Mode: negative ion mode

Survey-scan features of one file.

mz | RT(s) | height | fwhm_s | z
246.935 | 7 | 2.9e1 | 15 | -
143.900 | 7 | 1.6e1 | 34 | -
247.942 | 9 | 1.9e1 | 11 | -
250.945 | 17 | 3.3e1 | 20 | -
303.788 | 17 | 1.6e1 | 8 | -
156.896 | 19 | 4.2e1 | 28 | -
308.787 | 19 | 2.5e1 | 15 | -
304.789 | 20 | 2.3e1 | 9 | -
305.783 | 23 | 2.4e1 | 7 | -
161.894 | 26 | 3.8e1 | 37 | -
304.782 | 26 | 2.7e1 | 16 | -
146.897 | 26 | 2.5e1 | 7 | -
143.900 | 29 | 1.6e1 | 34 | -
248.943 | 33 | 3.4e1 | 17 | -
246.937 | 33 | 2.7e1 | 8 | -
305.787 | 33 | 2.0e1 | 8 | -
247.939 | 33 | 1.9e1 | 8 | -
308.785 | 34 | 2.1e1 | 8 | -
302.781 | 35 | 2.0e1 | 7 | -
145.897 | 39 | 1.6e1 | 4 | -
516.898 | 43 | 1.6e2 | 4 | -
766.777 | 43 | 1.2e2 | 4 | -
880.742 | 43 | 6.5e1 | 4 | -
304.909 | 44 | 1.4e3 | 5 | -
564.830 | 44 | 1.3e3 | 5 | -
434.871 | 44 | 1.3e3 | 5 | -
288.933 | 44 | 1.3e3 | 5 | 1
548.852 | 44 | 1.2e3 | 5 | 1
418.894 | 44 | 1.0e3 | 5 | 1
678.811 | 44 | 9.7e2 | 4 | -
272.957 | 44 | 9.6e2 | 5 | -
808.769 | 44 | 9.1e2 | 4 | 1
694.788 | 44 | 9.0e2 | 5 | -
824.748 | 44 | 6.5e2 | 4 | -
532.876 | 44 | 5.7e2 | 4 | -
402.917 | 44 | 5.6e2 | 5 | 1
938.728 | 44 | 5.5e2 | 4 | 1
792.790 | 44 | 4.4e2 | 4 | 1
274.958 | 44 | 4.0e2 | 4 | -
954.707 | 44 | 3.7e2 | 5 | -
662.834 | 44 | 3.7e2 | 4 | -
273.962 | 44 | 3.6e2 | 5 | -
922.748 | 44 | 3.5e2 | 4 | -
1052.708 | 44 | 3.2e2 | 4 | -
1198.644 | 44 | 2.8e2 | 4 | 1
1182.662 | 44 | 2.6e2 | 4 | -
1328.606 | 44 | 2.0e2 | 4 | -
1054.705 | 44 | 1.7e2 | 4 | -
1214.633 | 44 | 1.5e2 | 4 | -
776.813 | 44 | 1.4e2 | 4 | -
305.920 | 44 | 1.3e2 | 5 | -
652.817 | 44 | 1.3e2 | 4 | -
435.880 | 44 | 1.3e2 | 4 | -
1166.685 | 44 | 1.3e2 | 4 | -
906.768 | 44 | 1.2e2 | 4 | -
828.738 | 44 | 1.1e2 | 4 | -
436.876 | 44 | 9.9e1 | 4 | -
114.989 | 44 | 7.5e1 | 5 | -
292.934 | 44 | 5.8e1 | 4 | -
647.865 | 44 | 5.7e1 | 4 | -
1112.657 | 44 | 5.4e1 | 4 | -
1434.578 | 44 | 5.1e1 | 4 | -
1346.579 | 44 | 4.6e1 | 4 | -
174.952 | 45 | 6.5e2 | 5 | -
158.977 | 45 | 3.5e2 | 6 | -
146.960 | 45 | 2.5e2 | 6 | -
306.917 | 45 | 9.9e1 | 5 | -
175.962 | 45 | 4.9e1 | 5 | -
333.059 | 50 | 2.2e2 | 4 | -
107.994 | 51 | 4.3e1 | 5 | -
549.050 | 53 | 3.1e1 | 4 | -
565.049 | 54 | 4.2e2 | 11 | 1
606.078 | 54 | 1.2e2 | 5 | -
197.907 | 54 | 9.5e1 | 6 | -
243.900 | 54 | 9.0e1 | 5 | -
535.033 | 54 | 3.7e1 | 11 | -
895.077 | 57 | 2.1e2 | 5 | -
571.970 | 57 | 1.0e2 | 5 | -
540.053 | 57 | 8.9e1 | 6 | -
341.114 | 57 | 6.7e1 | 6 | -
112.989 | 57 | 2.1e1 | 11 | -
625.987 | 58 | 1.9e2 | 5 | -
608.020 | 58 | 1.4e2 | 4 | 1
592.045 | 58 | 5.7e1 | 4 | -
1046.985 | 58 | 5.3e1 | 4 | -
761.900 | 58 | 3.3e1 | 5 | -
133.013 | 59 | 1.5e2 | 11 | -
115.004 | 59 | 8.0e1 | 14 | -
251.927 | 59 | 2.5e1 | 7 | -
628.985 | 59 | 2.3e1 | 8 | -
589.926 | 60 | 3.7e1 | 9 | -
177.929 | 60 | 1.7e1 | 5 | -
302.946 | 63 | 1.9e1 | 5 | -
246.938 | 65 | 3.4e1 | 7 | -
322.958 | 65 | 2.6e1 | 6 | -
214.903 | 66 | 3.9e1 | 10 | -
215.904 | 66 | 3.2e1 | 9 | -
403.784 | 66 | 2.3e1 | 8 | -
247.938 | 66 | 1.6e1 | 9 | -
406.781 | 67 | 2.7e1 | 8 | -
146.898 | 67 | 2.6e1 | 21 | -
404.784 | 67 | 2.3e1 | 15 | -
334.832 | 67 | 1.8e1 | 7 | -
401.784 | 68 | 2.0e1 | 14 | -
250.944 | 71 | 3.5e1 | 19 | -
175.025 | 72 | 2.5e1 | 5 | -
246.936 | 73 | 3.6e1 | 11 | -
162.893 | 75 | 8.2e1 | 79 | -
422.024 | 78 | 1.4e3 | 5 | 1
160.894 | 78 | 5.2e1 | 7 | -
160.892 | 82 | 5.4e1 | 59 | -
164.894 | 82 | 4.7e1 | 69 | -
248.943 | 82 | 3.9e1 | 20 | -
246.939 | 82 | 3.8e1 | 8 | -
143.899 | 82 | 2.0e1 | 23 | -
161.893 | 83 | 4.5e1 | 34 | -
159.892 | 85 | 4.7e1 | 11 | -
304.785 | 85 | 2.5e1 | 9 | -
540.055 | 86 | 3.6e2 | 4 | -
272.090 | 86 | 6.1e1 | 6 | -
1099.155 | 87 | 1.2e2 | 5 | -
799.054 | 87 | 1.1e2 | 6 | -
683.991 | 87 | 8.7e1 | 6 | -
801.045 | 87 | 7.9e1 | 3 | -
111.010 | 87 | 3.4e1 | 6 | -
404.944 | 87 | 2.2e1 | 5 | -
315.910 | 87 | 2.1e1 | 5 | -
440.047 | 88 | 2.8e2 | 5 | -
562.921 | 88 | 1.4e2 | 6 | -
1123.043 | 88 | 7.1e1 | 4 | -
1350.321 | 88 | 2.8e1 | 3 | -
586.920 | 88 | 2.6e1 | 4 | -
661.907 | 88 | 1.9e1 | 7 | -
437.050 | 89 | 2.8e3 | 7 | -
438.040 | 89 | 2.7e3 | 5 | -
1366.064 | 89 | 1.0e3 | 4 | -
372.042 | 89 | 9.9e2 | 4 | -
1368.062 | 89 | 9.0e2 | 3 | -
436.371 | 89 | 6.0e2 | 5 | -
439.050 | 89 | 5.7e2 | 7 | -
929.009 | 89 | 4.7e2 | 4 | -
931.008 | 89 | 3.5e2 | 4 | -
563.924 | 89 | 3.1e2 | 3 | -
561.925 | 89 | 2.1e2 | 3 | -
926.005 | 89 | 2.0e2 | 4 | -
560.925 | 89 | 1.9e2 | 4 | -
557.927 | 89 | 1.6e2 | 4 | -
874.094 | 89 | 1.6e2 | 4 | -
895.076 | 89 | 1.5e2 | 4 | -
565.926 | 89 | 1.4e2 | 3 | -
559.924 | 89 | 1.3e2 | 4 | -
912.049 | 89 | 1.1e2 | 4 | -
178.018 | 89 | 1.0e2 | 4 | -
438.816 | 89 | 7.6e1 | 5 | -
452.043 | 89 | 5.8e1 | 4 | -
579.921 | 89 | 2.9e1 | 5 | -
438.648 | 89 | 2.7e1 | 4 | -
532.951 | 89 | 1.8e1 | 5 | -
491.967 | 90 | 1.5e2 | 4 | 1
537.972 | 90 | 5.6e1 | 7 | -
530.971 | 90 | 5.1e1 | 8 | -
643.880 | 90 | 2.0e1 | 9 | -
458.794 | 90 | 1.6e1 | 8 | -
535.968 | 90 | 1.6e1 | 8 | -
302.788 | 93 | 2.1e1 | 15 | -
304.789 | 95 | 2.6e1 | 6 | -
140.900 | 95 | 2.0e1 | 29 | -
248.940 | 96 | 3.8e1 | 37 | -
115.004 | 97 | 7.2e1 | 5 | -
260.897 | 97 | 3.8e1 | 6 | -
400.948 | 97 | 3.4e1 | 4 | -
307.785 | 97 | 1.6e1 | 29 | -
404.942 | 98 | 6.6e1 | 5 | -
286.936 | 98 | 6.0e1 | 4 | -
284.934 | 98 | 4.7e1 | 4 | -
250.944 | 98 | 3.3e1 | 12 | -
170.925 | 98 | 2.3e1 | 5 | -
196.954 | 98 | 2.2e1 | 6 | -
159.894 | 99 | 5.7e1 | 168 | -
254.897 | 99 | 1.7e1 | 8 | -
156.895 | 101 | 4.9e1 | 186 | -
246.935 | 101 | 3.3e1 | 8 | -
146.898 | 101 | 2.5e1 | 17 | -
247.941 | 102 | 1.7e1 | 10 | -
303.790 | 103 | 1.8e1 | 9 | -
161.891 | 104 | 4.2e1 | 18 | -
304.791 | 104 | 2.2e1 | 13 | -
436.042 | 107 | 1.7e2 | 4 | -
438.045 | 108 | 3.2e1 | 4 | -
306.789 | 108 | 1.8e1 | 10 | -
158.891 | 110 | 2.9e1 | 10 | -
611.145 | 111 | 6.2e2 | 5 | 1
667.061 | 111 | 1.1e2 | 5 | 1
247.934 | 112 | 2.1e1 | 9 | -
246.938 | 113 | 2.7e1 | 33 | -
144.898 | 113 | 2.3e1 | 57 | -
507.973 | 117 | 7.8e1 | 6 | -
388.056 | 117 | 2.3e1 | 5 | -
146.902 | 117 | 1.8e1 | 12 | -
452.055 | 118 | 1.0e3 | 5 | 1
